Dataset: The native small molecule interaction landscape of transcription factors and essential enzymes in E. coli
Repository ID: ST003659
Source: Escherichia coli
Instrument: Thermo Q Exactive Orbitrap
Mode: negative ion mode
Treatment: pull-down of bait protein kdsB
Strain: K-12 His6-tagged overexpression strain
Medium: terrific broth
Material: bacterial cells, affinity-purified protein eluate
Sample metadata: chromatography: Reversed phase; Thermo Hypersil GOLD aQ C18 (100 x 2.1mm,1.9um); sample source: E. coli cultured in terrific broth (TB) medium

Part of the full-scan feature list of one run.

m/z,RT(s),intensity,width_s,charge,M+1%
196.983,452,3.5e6,7,1,4
293.179,452,2.3e6,6,1,15
218.985,452,1.1e6,8,-,-
156.012,452,7.5e5,6,-,-
356.000,452,5.9e5,6,-,-
402.006,452,3.2e5,6,-,-
425.109,452,2.8e5,7,-,-
136.006,452,1.8e5,6,-,-
399.990,452,1.7e5,6,-,-
183.010,452,1.7e5,8,-,-
397.226,454,1.7e5,5,-,-
788.975,455,1.0e6,5,1,19
299.259,455,2.7e5,6,-,-
163.060,456,5.5e5,22,-,-
279.123,456,3.3e5,5,-,-
269.248,457,2.6e6,8,1,20
485.278,457,4.3e5,5,-,-
193.071,457,2.6e5,7,-,-
529.304,458,5.4e5,5,-,-
573.331,458,3.9e5,4,-,-
339.199,460,5.7e6,8,1,21
617.357,460,2.2e5,5,-,-
135.044,461,2.9e6,6,1,9
347.244,461,7.8e5,6,1,24
307.195,462,1.7e5,5,-,-
337.205,464,2.6e6,5,1,18
413.196,464,3.5e5,7,1,34
295.264,464,3.4e5,5,-,-
267.091,466,4.4e6,6,-,-
251.059,466,1.2e6,6,-,-
268.090,466,4.8e5,6,-,-
269.087,466,4.5e5,6,-,-
417.249,467,1.6e5,28,1,29
473.282,468,3.7e5,5,-,-
423.384,468,2.5e5,6,1,33
283.264,469,1.1e8,5,1,20
381.231,469,2.3e6,5,1,22
379.252,469,1.6e5,5,-,-
321.210,472,9.5e5,4,-,-
165.040,473,1.2e6,8,-,-
425.257,473,1.2e6,5,-,-
239.059,473,7.3e5,8,-,-
314.077,473,2.8e5,5,-,-
315.075,473,2.0e5,5,-,-
313.078,474,1.5e6,6,-,-
469.283,474,7.0e5,7,1,18
297.047,474,2.6e5,7,-,-
513.310,476,2.6e5,5,-,-
564.344,478,4.3e5,5,-,-
163.112,478,1.6e5,7,-,-
297.279,480,2.5e5,8,-,-
365.236,482,2.8e5,5,-,-
409.262,487,2.5e5,5,-,-
311.295,493,1.7e6,5,1,23
295.122,493,7.1e5,5,-,-
375.275,494,4.6e5,5,-,-
465.430,494,2.9e5,8,1,31
389.218,494,1.6e5,64,-,-
341.109,498,3.0e5,5,-,-
601.395,499,2.7e5,6,-,-
645.422,499,1.7e5,5,-,-
193.071,500,4.6e6,5,1,6
267.091,500,3.9e6,5,-,-
165.040,500,2.7e6,6,-,-
251.059,500,1.0e6,5,-,-
149.008,500,7.1e5,7,-,-
194.071,500,4.7e5,5,-,-
268.090,500,4.2e5,6,-,-
513.343,500,4.0e5,6,-,-
269.087,500,4.0e5,5,-,-
557.369,500,3.8e5,6,-,-
364.270,500,3.1e5,11,-,-
166.039,500,2.6e5,8,-,-
469.316,500,2.3e5,5,-,-
385.259,500,2.2e5,35,-,-
177.040,500,2.1e5,6,-,-
167.037,500,1.6e5,5,-,-
329.314,501,3.2e5,22,-,-
1161.706,502,4.0e5,6,1,69
1205.733,502,2.6e5,5,1,68
1249.758,502,1.7e5,5,-,-
205.159,504,5.6e6,6,1,15
897.549,504,2.0e6,6,1,51
941.575,504,1.9e6,6,1,56
853.523,504,1.9e6,6,1,51
985.602,504,1.6e6,6,1,57
809.497,504,1.3e6,6,1,52
1029.628,504,1.2e6,6,1,62
1073.654,504,8.9e5,6,1,68
765.470,504,6.9e5,6,1,48
1117.680,504,5.8e5,6,1,67
721.444,504,2.6e5,5,-,-
297.047,505,7.3e5,6,-,-
329.288,506,1.4e7,43,1,21
327.309,506,1.3e7,25,1,21
357.283,506,3.4e5,26,-,-
301.165,506,1.6e5,20,-,-
401.327,506,1.6e5,52,-,-
955.591,507,3.4e5,6,1,63
911.565,507,3.2e5,6,-,-
999.617,507,3.2e5,6,1,58
867.539,507,3.1e5,6,-,-
1043.643,507,2.2e5,5,-,-
387.275,511,1.9e6,33,1,25
659.400,511,4.0e5,6,-,-
345.283,511,3.3e5,29,-,-
659.437,511,1.8e5,5,-,-
219.175,512,2.9e6,8,1,17
391.234,512,4.7e5,37,-,-
615.374,512,4.4e5,6,-,-
661.417,512,2.1e5,5,-,-
136.890,513,4.3e5,23,-,-
571.348,513,3.4e5,6,-,-
617.391,513,2.1e5,5,-,-
331.267,514,4.9e6,50,1,20
403.270,514,8.6e5,41,1,23
466.254,514,2.8e5,42,-,-
443.242,514,2.8e5,67,-,-
343.267,514,2.8e5,35,-,-
573.364,514,2.5e5,5,-,-
527.323,514,2.1e5,5,-,-
108.995,514,1.6e5,24,-,-
169.031,515,3.3e5,61,-,-
419.265,515,2.7e5,34,1,32
449.221,515,2.4e5,41,1,35
467.285,515,1.6e5,52,-,-
407.265,517,1.7e6,50,1,24
464.275,517,4.5e5,52,-,-
463.238,517,1.5e5,38,-,-
339.326,519,4.6e5,6,-,-
449.294,519,3.6e5,75,-,-
447.242,519,2.3e5,26,-,-
389.272,519,2.1e5,51,-,-
291.144,519,1.6e5,75,-,-
405.286,520,3.7e7,42,1,27
168.998,520,1.1e6,67,-,-
150.988,520,8.4e5,59,-,-
329.251,520,6.1e5,41,-,-
154.946,520,5.9e5,52,-,-
481.283,520,2.2e5,50,1,47
467.231,520,2.1e5,27,-,-
226.986,521,3.0e5,83,-,-
465.270,521,2.8e5,45,-,-
175.060,521,2.0e5,89,-,-
660.461,521,1.6e5,20,-,-
432.297,522,3.2e5,45,1,29
507.478,522,3.1e5,9,-,-
333.264,522,1.6e5,51,-,-
239.059,525,5.0e5,8,-,-
295.122,525,2.6e5,5,-,-
321.192,525,2.5e5,21,-,-
193.071,525,2.4e5,3,-,-
152.967,525,2.3e5,59,-,-
367.197,525,2.1e5,13,-,-
437.239,525,1.8e5,28,-,-
403.306,528,1.9e6,45,1,28
167.019,528,8.1e5,63,-,-
231.087,528,3.6e5,122,-,-
688.492,528,3.0e5,34,1,42
433.316,528,2.8e5,45,-,-
525.218,528,1.5e5,26,-,-
479.304,529,2.7e6,52,1,34
463.273,529,1.2e6,82,-,-
465.252,529,9.6e5,46,-,-
477.325,529,7.1e5,45,1,34
461.294,529,5.7e5,51,1,31
389.254,529,5.3e5,43,1,25
484.264,529,2.0e5,55,-,-
385.296,529,1.9e5,59,-,-
203.092,529,1.7e5,80,-,-
409.245,529,1.6e5,42,-,-
641.573,529,1.5e5,48,-,-
523.239,530,1.6e5,58,-,-
697.291,532,3.5e6,5,1,48
681.296,532,1.9e6,5,1,40
447.134,532,1.2e6,5,-,-
671.267,532,5.4e5,3,-,-
433.245,532,1.8e5,52,-,-
265.261,532,1.6e5,6,-,-
453.270,537,8.5e5,64,1,32
483.263,537,6.7e5,53,-,-
391.288,537,4.4e5,77,1,30
793.568,537,4.2e5,42,1,60
419.301,537,3.3e5,44,-,-
379.268,539,2.0e5,61,-,-
715.591,539,1.8e5,31,-,-
375.257,541,5.6e5,46,1,22
501.229,541,3.0e5,50,-,-
250.144,547,2.6e5,6,-,-
377.272,549,5.7e6,65,1,22
436.263,549,1.6e5,42,-,-
512.259,550,2.7e5,51,-,-
525.328,550,2.7e5,8,-,-
511.257,566,7.0e5,59,-,-
435.260,566,6.3e5,44,-,-
132.866,566,2.3e5,22,-,-
301.093,566,1.7e5,94,-,-
379.280,566,1.6e5,59,-,-
172.060,566,1.5e5,53,-,-
825.107,567,4.8e5,5,-,-
265.031,570,2.0e5,9,-,-
265.265,573,1.8e5,10,-,-
451.552,573,1.4e5,8,-,-
724.330,574,1.9e5,35,-,-
301.005,574,1.5e5,86,-,-
265.261,579,2.3e5,31,-,-
451.544,579,1.7e5,51,-,-
265.030,580,1.6e5,16,-,-
525.328,588,4.6e5,29,-,-
714.300,588,1.5e5,30,-,-
